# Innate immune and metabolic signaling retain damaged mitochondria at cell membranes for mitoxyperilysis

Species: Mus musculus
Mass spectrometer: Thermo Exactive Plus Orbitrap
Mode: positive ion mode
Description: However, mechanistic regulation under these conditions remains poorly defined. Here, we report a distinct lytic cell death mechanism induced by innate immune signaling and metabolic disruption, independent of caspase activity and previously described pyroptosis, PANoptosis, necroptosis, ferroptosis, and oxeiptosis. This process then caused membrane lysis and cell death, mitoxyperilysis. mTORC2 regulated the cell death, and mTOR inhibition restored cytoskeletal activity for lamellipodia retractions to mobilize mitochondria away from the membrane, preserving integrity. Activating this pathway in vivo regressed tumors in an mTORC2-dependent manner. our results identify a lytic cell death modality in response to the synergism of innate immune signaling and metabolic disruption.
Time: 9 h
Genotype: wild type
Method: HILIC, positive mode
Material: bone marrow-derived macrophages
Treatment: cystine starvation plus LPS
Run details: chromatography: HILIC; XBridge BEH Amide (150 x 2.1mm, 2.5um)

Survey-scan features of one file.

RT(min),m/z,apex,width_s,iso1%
17.81,343.045,8.4e5,14,-
17.81,589.054,6.0e5,11,-
17.81,463.025,5.6e5,11,-
17.81,264.056,4.8e5,14,-
17.81,507.052,4.3e5,11,-
17.81,76.039,4.0e5,16,-
17.81,596.474,3.4e5,27,-
17.81,753.058,3.3e5,9,-
17.81,671.057,2.9e5,9,-
17.81,604.515,2.6e5,14,-
17.81,375.966,2.5e5,9,-
17.81,646.017,2.4e5,14,-
17.85,124.087,2.1e6,20,-
17.85,809.520,2.0e6,18,18
17.85,850.521,1.5e6,14,53
17.85,98.512,1.1e6,36,-
17.85,299.019,1.1e6,11,-
17.85,810.022,9.0e5,16,-
17.85,545.028,8.0e5,9,-
17.85,645.515,7.5e5,14,-
17.85,873.037,7.4e5,23,-
17.85,196.950,7.1e5,41,-
17.85,468.165,5.0e5,14,-
17.85,263.073,3.4e5,14,-
17.89,312.039,1.1e6,9,-
17.89,686.515,9.6e5,18,55
17.89,260.196,9.6e5,16,-
17.89,148.034,8.8e5,9,-
17.89,282.178,7.2e5,16,-
17.89,304.160,6.1e5,16,-
17.89,728.019,5.5e5,16,61
17.89,386.162,5.0e5,14,-
17.89,476.045,4.6e5,11,-
17.89,550.169,3.7e5,11,-
17.89,714.173,3.1e5,11,-
17.89,581.985,2.0e5,18,-
17.93,89.060,2.1e6,29,-
17.93,748.987,7.0e5,14,-
17.93,269.114,6.5e5,9,-
17.93,677.974,3.9e5,18,-
17.93,632.170,3.6e5,11,-
17.93,90.639,2.7e5,56,-
17.93,813.996,2.2e5,16,-
17.93,721.516,2.0e5,9,-
17.93,276.958,2.0e5,29,-
17.96,442.959,2.3e6,18,-
17.96,155.974,2.3e6,61,-
17.96,374.022,7.9e5,9,-
17.96,636.973,7.3e5,36,-
17.96,620.030,6.0e5,18,-
17.96,525.965,4.6e5,9,-
17.96,173.984,4.4e5,32,-
17.96,795.007,4.4e5,20,-
17.96,526.962,3.7e5,11,-
17.96,358.960,3.6e5,23,-
17.96,538.028,3.5e5,25,-
17.96,765.991,3.3e5,11,-
17.96,649.991,3.1e5,16,-
17.96,690.990,3.1e5,25,-
17.96,292.019,3.0e5,9,-
17.96,84.123,2.6e5,54,-
17.96,702.032,2.2e5,9,-
18.00,296.065,8.7e5,11,-
18.00,595.973,7.8e5,16,-
18.00,377.105,6.9e5,9,-
18.00,836.007,5.5e5,14,-
18.00,421.131,5.1e5,13,-
18.00,104.964,4.2e5,45,-
18.00,467.119,3.6e5,9,-
18.00,268.949,3.2e5,54,-
18.00,359.959,2.7e5,32,-
18.00,513.126,2.4e5,27,-
18.04,772.106,2.4e6,9,-
18.04,221.018,2.3e6,11,-
18.04,384.076,2.1e6,11,-
18.04,548.082,1.3e6,9,-
18.04,725.560,9.1e5,9,-
18.04,86.096,8.8e5,13,-
18.04,854.109,8.4e5,11,-
18.04,280.976,6.8e5,11,-
18.04,104.079,6.8e5,9,-
18.04,188.035,6.1e5,25,-
18.04,528.002,3.8e5,16,-
18.04,554.971,3.4e5,20,-
18.04,354.008,3.0e5,16,-
18.04,772.993,2.6e5,14,-
18.04,680.994,2.6e5,13,-
18.04,269.042,2.5e5,43,-
18.08,601.054,1.4e6,16,-
18.08,105.104,1.2e6,11,-
18.08,437.048,1.1e6,16,-
18.08,466.079,1.0e6,9,-
18.08,199.990,9.4e5,16,-
18.08,371.035,9.2e5,11,-
18.08,683.055,6.6e5,13,-
18.08,496.018,6.5e5,18,-
18.08,497.002,6.3e5,11,-
18.08,362.979,6.2e5,7,-
18.08,765.058,5.9e5,11,-
18.08,448.142,5.5e5,9,-
